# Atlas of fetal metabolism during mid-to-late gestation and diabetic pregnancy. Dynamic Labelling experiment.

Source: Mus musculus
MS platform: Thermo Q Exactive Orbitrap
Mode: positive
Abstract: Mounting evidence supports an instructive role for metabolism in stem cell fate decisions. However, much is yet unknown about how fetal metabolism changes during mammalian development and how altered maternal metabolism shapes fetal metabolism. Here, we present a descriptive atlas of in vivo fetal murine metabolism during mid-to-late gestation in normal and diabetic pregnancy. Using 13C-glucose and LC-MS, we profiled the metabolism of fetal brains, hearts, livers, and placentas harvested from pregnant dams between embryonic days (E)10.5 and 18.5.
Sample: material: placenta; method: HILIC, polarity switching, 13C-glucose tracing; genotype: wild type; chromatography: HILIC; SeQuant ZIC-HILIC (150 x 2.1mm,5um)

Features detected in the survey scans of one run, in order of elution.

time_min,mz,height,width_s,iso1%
22.02,156.0025,7.1e3,161,-
22.02,215.1021,6.6e3,174,-
22.02,316.9120,5.4e3,227,-
22.02,90.0554,4.6e3,408,-
22.02,284.9198,4.5e3,39,-
22.02,300.9093,4.3e3,297,-
22.02,244.9448,4.1e3,95,-
22.02,159.0761,3.3e3,23,-
22.02,188.0242,3.1e3,26,-
22.02,130.0321,2.9e3,23,-
22.07,79.0239,1.0e4,69,-
22.07,275.9430,9.4e3,276,-
22.07,178.9686,9.1e3,184,-
22.07,174.9847,8.2e3,224,-
22.07,142.0054,8.1e3,237,-
22.07,538.8380,6.2e3,134,-
22.07,224.1272,4.4e3,59,-
22.07,238.9346,4.0e3,52,-
22.07,332.1844,3.2e3,20,-
22.07,223.1685,2.6e3,23,-
22.13,196.9667,3.7e4,310,-
22.13,256.9331,2.0e4,279,-
22.13,494.8480,1.2e4,250,-
22.13,278.9274,1.1e4,224,-
22.18,96.0239,1.2e4,190,-
22.18,108.0446,3.6e3,13,-
22.18,691.7914,3.3e3,46,-
22.18,137.0248,3.3e3,49,-
22.18,594.8064,3.2e3,56,-
22.18,222.9627,3.1e3,20,-
22.18,204.1224,3.1e3,30,-
22.24,554.8142,1.0e4,220,-
22.24,112.0758,7.3e3,29,-
22.24,240.9428,4.9e3,69,-
22.24,294.0556,4.5e3,134,-
22.24,175.0002,4.3e3,168,-
22.24,124.0968,3.9e3,95,-
22.24,188.1282,3.5e3,43,-
22.24,151.0751,3.3e3,16,-
22.24,198.0161,3.2e3,26,-
22.24,293.9461,3.1e3,46,-
22.29,394.8891,6.0e3,240,-
22.29,209.0597,3.8e3,49,-
22.29,493.8636,3.7e3,49,-
22.29,350.0507,3.5e3,39,-
22.34,200.9501,1.1e4,273,-
22.34,181.9385,3.1e3,33,-
22.34,117.9596,2.7e3,33,-
22.40,120.0236,9.9e4,26,-
22.40,274.9435,8.7e4,310,-
22.40,119.0396,7.0e4,224,-
22.40,163.0292,1.3e4,237,-
22.40,368.8942,4.4e3,36,-
22.40,132.1018,4.2e3,368,-
22.40,84.0813,3.5e3,26,-
22.45,174.0007,6.9e4,243,-
22.45,250.9937,1.9e4,200,-
22.45,156.9866,1.4e4,151,-
22.45,300.9220,1.1e4,267,-
22.45,139.0292,7.8e3,151,-
22.45,315.9282,6.0e3,187,-
22.45,173.0166,5.7e3,131,-
22.45,393.9050,5.5e3,164,-
22.45,162.0451,5.5e3,121,-
22.45,222.9457,4.9e3,204,-
22.45,238.9348,4.2e3,26,-
22.45,276.9324,3.6e3,66,-
22.45,138.0912,3.5e3,23,-
22.45,121.9662,3.4e3,29,-
22.45,534.8406,3.1e3,29,-
22.45,295.9304,3.0e3,36,-
22.45,258.9663,2.8e3,49,-
22.51,199.9802,1.1e4,207,-
22.51,234.9671,1.0e4,214,-
22.51,687.9236,4.8e3,224,-
22.51,100.9792,4.8e3,118,-
22.51,354.9174,4.6e3,128,-
22.51,294.9177,4.2e3,33,-
22.51,372.0324,4.2e3,82,-
22.51,126.0548,3.5e3,46,-
22.51,147.1126,3.5e3,33,-
22.51,786.7813,3.2e3,16,-
22.51,111.0918,2.8e3,36,-
22.56,198.0007,5.2e4,300,-
22.56,121.0189,1.9e4,168,-
22.56,180.0025,1.4e4,187,-
22.56,312.8991,8.9e3,320,-
22.56,212.0751,6.9e3,29,-
22.56,379.8991,3.7e3,33,-
22.56,212.1197,3.1e3,26,-
22.56,172.1097,2.6e3,29,-
22.62,120.0236,9.5e4,26,-
22.62,197.0167,5.8e4,256,-
22.62,235.9639,8.2e3,46,-
22.62,471.8818,6.4e3,168,-
22.62,290.9173,6.1e3,253,-
22.62,367.9104,3.9e3,111,-
22.62,141.0657,3.6e3,59,-
22.62,392.9208,3.5e3,20,-
22.62,258.8952,3.3e3,29,-
22.67,233.9672,1.1e5,220,-
22.67,311.9442,5.0e4,213,-
22.67,102.0552,3.5e4,42,-
22.67,156.9742,6.0e3,210,-
22.67,96.0447,4.3e3,56,-
22.67,95.0399,3.6e3,43,-
22.73,378.8995,2.4e4,270,-
22.73,277.9569,1.1e4,200,-
22.73,264.1586,4.3e3,39,-
22.73,377.9331,4.3e3,20,-
22.73,130.1226,3.8e3,131,-
22.73,129.1273,3.3e3,16,-
22.78,209.0684,2.1e4,207,-
22.78,312.9437,8.1e3,204,-
22.78,154.0531,5.0e3,115,-
22.78,143.0701,4.3e3,181,-
22.78,373.9443,3.7e3,49,-
22.78,445.1187,3.5e3,49,-
22.84,280.1207,1.1e4,26,-
22.84,545.9973,9.1e3,213,-
22.89,213.0939,2.9e4,42,-
22.94,318.9380,2.3e4,29,-
22.94,452.8795,2.0e4,319,-
22.94,212.1118,1.1e4,23,-
23.00,400.2431,1.0e5,16,23
23.00,319.2833,6.7e4,10,-
23.00,283.1646,5.1e4,16,-
23.00,199.1691,4.4e4,16,-
23.00,335.1956,3.3e4,16,-
23.00,406.2213,3.2e4,13,-
23.00,151.0963,2.7e4,16,-
23.00,262.2373,2.6e4,19,-
23.00,370.2327,2.5e4,16,-
23.00,388.2106,2.3e4,13,-
23.00,336.1796,2.0e4,13,-
23.00,421.1721,1.9e4,13,-
23.00,291.1697,1.4e4,23,-
23.00,227.1021,1.2e4,26,-
23.00,335.1565,1.1e4,26,-
23.00,278.9024,9.1e3,16,-
23.00,157.0858,8.8e3,29,-
23.00,285.1800,8.7e3,16,-
23.00,99.0443,5.7e3,134,-
23.05,222.1484,1.2e5,13,-
23.05,275.2575,1.1e5,13,-
23.05,280.2628,1.1e5,10,-
23.05,318.2994,1.1e5,13,-
23.05,314.3044,1.1e5,13,-
23.05,212.1640,1.0e5,13,-
23.05,193.1584,1.0e5,16,-
23.05,211.1690,9.2e4,16,-
23.05,286.2733,8.9e4,13,-
23.05,193.1333,7.8e4,26,14
23.05,279.1584,7.5e4,13,-
23.05,166.0861,7.5e4,13,-
23.05,278.2108,7.2e4,10,-
23.05,170.1173,5.9e4,16,-
23.05,175.1479,5.9e4,16,-
23.05,194.1174,5.9e4,32,-
23.05,258.2423,5.8e4,13,-
23.05,296.2575,5.6e4,13,-
23.05,203.1065,5.4e4,13,-
23.05,200.1642,5.2e4,16,-
23.05,259.1686,4.9e4,13,-
23.05,214.1796,4.9e4,16,-
23.05,199.1437,4.8e4,13,-
23.05,177.1272,4.7e4,13,-
23.05,119.0856,4.5e4,16,-
23.05,153.0908,4.4e4,16,-
23.05,340.3201,4.4e4,19,-
23.05,298.2734,4.1e4,13,-
23.05,135.0803,3.8e4,13,-
23.05,217.1583,3.8e4,13,-
23.05,233.1894,3.8e4,13,-
23.05,163.0751,3.3e4,13,-
23.05,415.2100,3.2e4,13,-
23.05,177.0543,3.1e4,13,-
23.05,107.0705,3.1e4,19,-
23.05,111.1170,3.0e4,16,-
23.05,278.2471,3.0e4,10,-
23.05,195.1378,2.9e4,13,-
23.05,243.1485,2.9e4,16,-
23.05,125.0961,2.9e4,16,-
23.05,250.1780,2.8e4,13,-
23.05,288.2524,2.8e4,13,-
23.05,107.0858,2.8e4,16,-
23.05,297.1589,2.8e4,13,-
23.05,197.1533,2.7e4,16,-
23.05,226.1798,2.7e4,16,-
23.05,315.2521,2.7e4,10,-
23.05,190.0498,2.5e4,16,-
23.05,308.1848,2.5e4,13,-
23.05,235.1802,2.5e4,13,-
23.05,188.1280,2.4e4,16,-
23.05,248.2003,2.3e4,13,-
23.05,256.2266,2.3e4,13,-
23.05,254.1743,2.2e4,13,-
23.05,123.1168,2.2e4,19,-
23.05,242.2110,2.1e4,10,-
23.05,195.1742,2.1e4,13,-
23.05,111.0807,2.0e4,23,-
23.05,329.0041,1.9e4,19,-
23.05,147.0802,1.9e4,19,-
23.05,304.8987,1.9e4,19,-
23.05,139.1116,1.9e4,19,-
23.05,261.1590,1.9e4,16,-
23.05,133.1010,1.8e4,16,-
23.05,121.1012,1.8e4,16,-
23.05,327.0070,1.8e4,16,-
23.05,135.1167,1.8e4,16,-
23.05,183.1378,1.8e4,19,-
23.05,219.1740,1.7e4,210,-
23.05,227.2004,1.7e4,13,-
23.05,151.1116,1.7e4,23,-
23.05,186.1487,1.7e4,16,-
23.05,81.0704,1.7e4,19,-
23.05,244.1326,1.6e4,16,-
23.05,158.1173,1.6e4,23,-
23.05,257.1641,1.6e4,19,-
23.05,229.1795,1.6e4,10,-
23.05,147.1166,1.5e4,13,-
23.05,151.1479,1.5e4,13,-
23.05,255.2310,1.5e4,13,-
23.05,209.1896,1.5e4,13,-
23.05,225.1843,1.5e4,13,-
23.05,209.1536,1.4e4,19,-
23.05,137.1323,1.3e4,19,-
23.05,223.1686,1.3e4,13,-
23.05,181.1220,1.2e4,19,-
23.05,165.1272,1.2e4,13,-
23.05,310.2005,1.2e4,16,-
23.05,313.9826,1.1e4,39,-
23.05,382.8757,1.1e4,32,-
23.05,184.1330,1.1e4,19,-
23.05,153.1272,1.1e4,32,-
23.05,139.0752,1.0e4,157,-
23.05,156.1017,1.0e4,49,-
23.05,143.1065,9.9e3,157,-
23.05,169.1221,9.9e3,26,-
23.05,251.2001,9.8e3,23,-
23.05,213.1842,9.2e3,10,-
23.05,93.0702,8.9e3,29,-
23.05,121.0648,8.7e3,23,-
23.05,438.8834,7.9e3,42,-
23.05,157.9883,7.2e3,42,-
23.05,200.1279,7.0e3,29,-
23.05,215.1637,6.9e3,312,-
23.10,237.1956,1.1e5,16,-
23.10,158.1537,9.6e4,16,-
23.10,247.1798,9.1e4,13,-
23.10,238.1796,8.3e4,13,-
23.10,91.0546,7.6e4,13,-
23.10,228.2316,7.2e4,13,-
23.10,117.0700,7.0e4,16,-
23.10,200.2006,6.8e4,13,-
23.10,196.1694,6.2e4,13,-
23.10,310.3096,5.3e4,10,-
23.10,197.1281,4.8e4,16,-
23.10,272.2578,4.7e4,13,-
23.10,254.2472,4.6e4,16,-
23.10,168.1381,4.6e4,13,-
23.10,137.0959,4.5e4,16,-
23.10,336.3251,4.1e4,10,-
23.10,224.2003,3.7e4,13,-
23.10,125.0709,3.5e4,16,-
23.10,142.1225,3.4e4,19,-
23.10,154.1224,3.2e4,19,-
23.10,194.1537,3.1e4,13,-
23.10,321.3144,3.1e4,13,-
23.10,198.1849,3.1e4,13,-
23.10,186.1850,3.0e4,13,-
23.10,209.1646,2.8e4,13,-
23.10,156.1381,2.6e4,19,-
23.10,236.1643,2.6e4,13,-
23.10,234.1484,2.5e4,13,-
23.10,208.1694,2.4e4,13,-
23.10,112.1078,2.2e4,13,-
23.10,225.1959,2.1e4,16,-
23.10,142.1589,2.0e4,16,-
23.10,269.1854,2.0e4,13,-
23.10,182.1174,1.9e4,19,-
23.10,396.9151,1.9e4,46,-
23.10,184.1694,1.9e4,13,-
23.10,227.2112,1.7e4,19,-
23.10,156.0766,1.7e4,148,-
23.10,127.1117,1.6e4,23,-
23.10,98.0604,1.6e4,19,-
23.10,275.1747,1.5e4,13,-
23.10,213.1594,1.5e4,16,-
23.10,170.1538,1.3e4,16,-
23.10,252.1590,1.3e4,13,-
23.10,105.0701,1.1e4,19,-
23.10,191.1791,1.1e4,19,-
23.10,136.0755,1.0e4,36,-
23.10,165.1020,1.0e4,16,-
23.10,176.1067,9.8e3,19,-
23.10,155.1176,9.6e3,23,-
23.10,138.0912,9.1e3,29,-
23.10,196.1330,9.1e3,23,-
23.10,240.1701,8.3e3,26,-
23.10,222.0755,8.1e3,26,-
23.10,163.1479,7.8e3,19,-
23.16,95.0859,8.5e4,79,-
23.16,210.1850,7.0e4,16,-
23.16,122.0964,6.2e4,19,-
23.16,172.1693,5.5e4,19,-
23.16,249.1956,3.2e4,13,-
23.16,220.1691,3.1e4,13,-
23.16,144.1381,3.1e4,16,-
23.16,280.1689,3.0e4,19,-
23.16,222.1848,2.9e4,13,-
23.16,180.1016,2.1e4,26,-
23.16,166.1225,1.9e4,16,-
23.16,169.1333,1.9e4,23,-
23.16,366.3720,1.7e4,10,-
23.16,151.0863,1.5e4,23,-
23.16,136.1119,9.1e3,45,-
23.16,137.0708,6.7e3,49,-
23.21,295.0697,1.1e5,13,-
23.21,125.1073,5.8e4,23,-
23.21,113.1092,1.5e4,23,-
23.21,164.1067,7.0e3,13,-
23.27,181.1696,3.1e4,16,-
23.27,121.9662,2.9e4,33,-
23.27,167.1540,1.6e4,13,-
23.27,195.1854,1.6e4,13,-
23.27,103.9558,1.4e4,36,-
23.27,158.0962,1.3e4,16,-
23.27,153.1384,1.0e4,19,-
23.27,221.0165,7.3e3,26,-
23.27,105.9540,6.2e3,26,-
23.27,295.9720,5.2e3,76,-
23.27,518.8990,4.8e3,185,-
23.32,246.2421,1.0e5,13,15
23.32,274.2733,5.7e4,13,-
23.32,341.3516,2.0e4,26,-
23.32,369.3828,2.0e4,26,29
23.32,198.0911,1.6e4,13,-
23.32,685.4335,1.2e4,23,45
23.32,205.1331,1.1e4,13,-
23.32,73.7163,1.1e4,16,-
23.32,766.5151,8.3e3,20,69
23.32,144.0806,7.4e3,19,-
23.32,662.4988,6.8e3,23,-
23.32,390.9629,4.8e3,82,-
23.37,218.2110,4.7e4,19,-
23.37,313.3204,2.4e4,26,20
23.37,145.0758,1.6e4,20,-
23.37,391.9596,1.5e4,115,-
23.37,708.5094,1.2e4,20,56
23.37,833.5567,7.1e3,20,-
23.37,144.0653,4.8e3,102,-
23.37,130.0650,4.3e3,33,-
23.43,123.9643,1.4e4,29,-
23.43,285.2892,1.2e4,26,-
23.43,171.1015,3.7e3,20,-
23.43,97.0400,3.7e3,205,-
23.43,202.1070,3.3e3,43,-
23.48,512.5023,5.6e3,26,-
23.54,206.0665,3.6e3,119,-
23.54,181.0856,3.1e3,13,-
23.54,137.0247,3.0e3,40,-
23.54,179.1175,2.8e3,17,-
23.59,647.4571,1.2e4,29,39
23.59,387.1608,4.2e3,56,-
23.59,139.9877,3.4e3,86,-
23.59,251.0538,3.3e3,30,-
23.65,313.2839,1.1e4,29,-
23.65,207.1853,9.0e3,20,-
23.65,154.0530,5.5e3,116,-
23.65,144.9928,3.1e3,43,-
23.70,112.1081,3.3e4,59,-
23.70,150.1275,9.6e3,17,-
23.70,112.1053,5.1e3,59,-
23.70,540.5328,4.0e3,27,-
23.70,100.0872,2.4e3,17,-
23.70,91.0951,2.4e3,33,-
23.76,513.9437,5.1e3,139,-
23.81,446.9994,7.7e3,50,-
23.81,328.2948,4.2e3,60,-
23.81,146.0809,2.6e3,40,-
23.87,413.0120,3.7e4,63,22
23.87,448.9995,5.8e3,60,-
23.87,223.1687,4.0e3,229,-
23.87,178.9859,3.8e3,126,-
23.87,171.1015,3.1e3,40,-
23.93,253.1792,2.9e3,33,-
23.93,279.1003,2.6e3,16,-
23.98,132.0766,3.5e3,119,-
23.98,150.0912,3.3e3,20,-
24.03,207.0172,5.2e3,99,-
24.03,182.0479,4.4e3,179,-
24.03,242.2835,4.0e3,40,-
24.03,101.0713,3.9e3,40,-
24.03,405.1710,3.0e3,40,-
24.03,196.1693,2.8e3,40,-
24.03,417.9561,2.8e3,56,-
24.03,494.9366,2.6e3,30,-
24.03,272.2577,2.3e3,20,-
24.09,165.9907,4.3e3,215,-
